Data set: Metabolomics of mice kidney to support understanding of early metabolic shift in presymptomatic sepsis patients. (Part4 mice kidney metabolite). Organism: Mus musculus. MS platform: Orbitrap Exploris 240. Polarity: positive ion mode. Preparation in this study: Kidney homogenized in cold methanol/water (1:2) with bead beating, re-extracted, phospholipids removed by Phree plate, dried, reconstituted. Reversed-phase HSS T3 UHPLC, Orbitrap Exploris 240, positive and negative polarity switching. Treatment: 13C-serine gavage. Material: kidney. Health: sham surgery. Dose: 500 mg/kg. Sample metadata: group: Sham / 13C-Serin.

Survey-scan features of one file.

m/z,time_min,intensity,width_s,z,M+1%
557.349,13.81,9.3e4,8,-,-
532.710,13.82,9.2e4,20,-,-
584.473,13.84,2.5e5,7,1,32
420.319,13.89,1.1e5,60,-,-
540.447,13.91,2.4e5,7,1,35
308.295,13.93,1.1e5,7,-,-
496.421,13.98,2.5e5,9,1,42
543.842,14.01,1.1e5,22,-,-
452.395,14.02,2.5e5,8,1,35
513.322,14.05,1.0e5,62,-,-
303.289,14.07,2.3e5,7,-,-
408.369,14.08,2.3e5,7,-,-
518.369,14.12,9.0e4,11,-,-
507.793,14.13,5.4e5,3,-,-
481.818,14.13,2.3e5,3,-,-
364.343,14.13,1.5e5,7,-,-
297.279,14.13,1.5e5,9,-,-
347.316,14.13,1.2e5,7,-,-
331.889,14.13,9.4e4,43,-,-
149.961,14.14,5.2e5,3,-,-
181.987,14.14,3.6e5,5,-,-
502.839,14.14,2.4e5,3,-,-
548.452,14.14,2.1e5,27,-,-
654.259,14.17,6.1e5,48,-,-
670.233,14.25,2.9e5,34,1,33
149.961,14.30,9.1e5,3,-,-
308.899,14.30,5.6e5,3,-,-
181.987,14.30,5.5e5,3,-,-
507.793,14.30,3.7e5,4,-,-
521.773,14.30,3.2e5,5,-,-
131.961,14.30,2.6e5,3,-,-
134.959,14.30,1.9e5,5,-,-
502.839,14.30,1.7e5,5,-,-
481.818,14.30,1.2e5,5,-,-
609.381,14.30,9.5e4,35,-,-
359.243,14.30,9.5e4,31,-,-
549.455,14.30,9.2e4,12,-,-
213.185,14.33,9.0e4,14,-,-
650.307,14.34,1.0e5,39,-,-
655.263,14.39,1.8e5,46,-,-
649.304,14.40,3.6e5,39,-,-
632.277,14.40,2.7e5,35,-,-
229.143,14.40,9.3e4,29,-,-
213.160,14.45,9.1e4,39,-,-
481.818,14.45,9.1e4,5,-,-
356.279,14.47,1.7e5,7,-,-
371.226,14.47,1.0e5,14,-,-
475.173,14.48,9.7e4,11,-,-
334.308,14.66,1.3e5,16,-,-
367.282,14.77,1.1e5,7,-,-
127.075,14.79,9.3e4,9,-,-
412.379,14.84,2.6e5,9,1,26
163.977,14.87,8.7e5,3,-,-
507.794,14.87,4.9e5,3,-,-
521.773,14.87,4.8e5,3,-,-
149.961,14.87,2.7e5,3,-,-
481.818,14.87,1.8e5,3,-,-
502.839,14.87,1.8e5,7,-,-
181.987,14.87,1.5e5,5,-,-
148.977,14.87,1.1e5,4,-,-
253.946,14.87,9.4e4,3,-,-
628.195,14.91,2.8e5,7,-,-
